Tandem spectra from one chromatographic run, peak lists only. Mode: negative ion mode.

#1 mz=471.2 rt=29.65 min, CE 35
263.0: 5; 424.8: 100

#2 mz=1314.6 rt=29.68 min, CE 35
1268.3: 100

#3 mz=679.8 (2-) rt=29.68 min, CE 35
656.6: 100; 1268.3: 30; 1269.3: 16

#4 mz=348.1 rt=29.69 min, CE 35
206.9: 99; 290.8: 29; 304.0: 100; 305.1: 4

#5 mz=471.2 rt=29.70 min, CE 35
263.0: 5; 424.9: 100; 427.0: 9

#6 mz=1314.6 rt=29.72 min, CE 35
1268.3: 100

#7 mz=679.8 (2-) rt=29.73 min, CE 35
656.7: 100; 1268.3: 34; 1269.3: 18

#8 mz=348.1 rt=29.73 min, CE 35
207.0: 100; 290.8: 28; 304.0: 100; 305.0: 8

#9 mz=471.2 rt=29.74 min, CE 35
263.1: 5; 424.8: 100; 427.0: 10

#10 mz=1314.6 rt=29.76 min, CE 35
1268.3: 100

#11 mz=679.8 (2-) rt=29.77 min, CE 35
656.6: 100; 1268.4: 37; 1269.3: 18; 1314.0: 6

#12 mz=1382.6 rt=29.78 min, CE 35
1268.5: 4; 1336.2: 100

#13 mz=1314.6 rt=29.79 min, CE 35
1268.3: 100

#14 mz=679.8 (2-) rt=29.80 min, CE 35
656.6: 100; 1268.4: 35; 1269.4: 15

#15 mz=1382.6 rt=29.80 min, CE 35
1268.2: 6; 1336.1: 100

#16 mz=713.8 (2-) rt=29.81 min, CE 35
255.1: 45; 284.0: 22; 287.1: 23; 321.6: 23; 459.2: 17; 505.2: 14; 507.4: 19; 527.0: 23; 535.2: 13; 549.9: 18; 551.3: 17; 552.7: 21; 590.4: 20; 600.0: 18; 610.2: 24; 627.4: 20; 628.8: 14; 636.3: 24; 643.8: 52; 644.6: 49; 646.5: 19; 655.6: 22; 665.3: 20; 666.3: 86; 667.1: 40; 668.2: 41; 669.2: 100; 675.1: 20; 682.0: 18; 690.4: 16; 692.0: 15; 695.4: 60; 697.1: 37; 1271.2: 13; 1291.9: 16; 1332.2: 21

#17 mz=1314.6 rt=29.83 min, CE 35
1268.3: 100

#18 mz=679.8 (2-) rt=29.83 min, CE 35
656.7: 100; 1136.3: 4; 1268.3: 30; 1269.4: 15

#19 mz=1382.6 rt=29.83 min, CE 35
1268.3: 7; 1336.1: 100

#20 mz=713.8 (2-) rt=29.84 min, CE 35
331.9: 20; 345.1: 22; 353.0: 30; 369.2: 34; 478.0: 34; 489.5: 81; 490.3: 22; 509.1: 43; 510.1: 20; 526.5: 24; 534.1: 50; 536.0: 23; 547.8: 19; 609.3: 37; 611.4: 21; 619.3: 34; 621.4: 21; 625.3: 20; 645.8: 22; 652.2: 31; 656.7: 42; 657.6: 25; 667.2: 45; 668.8: 100; 670.3: 42; 676.7: 25; 678.0: 22; 679.5: 45; 680.2: 17; 686.8: 67; 691.2: 64; 692.2: 19; 694.1: 26; 695.6: 34; 774.4: 39; 1268.6: 41

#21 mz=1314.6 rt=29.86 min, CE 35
1268.3: 100

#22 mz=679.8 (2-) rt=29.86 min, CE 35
656.7: 100; 657.9: 4; 1268.3: 36; 1269.4: 18; 1313.9: 5

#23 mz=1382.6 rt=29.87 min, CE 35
1268.3: 8; 1336.2: 100

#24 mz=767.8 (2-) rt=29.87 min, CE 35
219.0: 7; 1268.4: 57; 1269.3: 35; 1270.4: 6; 1313.3: 9; 1314.0: 100; 1315.0: 65; 1316.0: 9

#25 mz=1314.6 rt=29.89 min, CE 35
1268.3: 100

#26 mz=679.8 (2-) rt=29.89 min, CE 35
656.7: 100; 1136.2: 4; 1268.3: 32; 1269.3: 14; 1314.1: 5

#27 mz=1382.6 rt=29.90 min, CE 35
1268.4: 6; 1336.2: 100

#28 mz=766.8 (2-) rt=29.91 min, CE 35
218.9: 6; 696.7: 5; 719.8: 4; 1268.3: 54; 1269.2: 9; 1314.0: 100; 1315.1: 12

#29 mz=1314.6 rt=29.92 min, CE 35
1268.3: 100

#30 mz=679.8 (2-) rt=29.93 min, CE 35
656.6: 100; 657.9: 4; 1268.3: 33; 1269.3: 16; 1314.0: 6

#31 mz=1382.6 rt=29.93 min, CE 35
1268.3: 6; 1335.5: 7; 1336.2: 100

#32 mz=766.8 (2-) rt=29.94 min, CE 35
1268.3: 49; 1269.3: 6; 1313.3: 13; 1314.1: 100; 1315.2: 5

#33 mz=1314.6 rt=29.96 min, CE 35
1268.3: 100

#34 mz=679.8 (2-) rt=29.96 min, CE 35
656.6: 100; 1268.3: 34; 1269.4: 17

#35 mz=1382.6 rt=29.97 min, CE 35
1268.3: 5; 1336.1: 100

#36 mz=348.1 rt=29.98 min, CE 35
207.0: 92; 208.1: 5; 290.8: 28; 304.0: 100; 305.0: 6

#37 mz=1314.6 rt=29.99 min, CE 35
1268.3: 100

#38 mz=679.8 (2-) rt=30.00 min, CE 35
656.7: 100; 1268.4: 37; 1269.3: 13; 1314.0: 6

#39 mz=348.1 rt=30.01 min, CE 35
206.9: 95; 208.1: 7; 290.8: 28; 304.0: 100; 305.0: 9

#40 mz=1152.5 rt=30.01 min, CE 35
1106.3: 100

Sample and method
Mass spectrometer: Thermo Scientific LTQ FT
Repository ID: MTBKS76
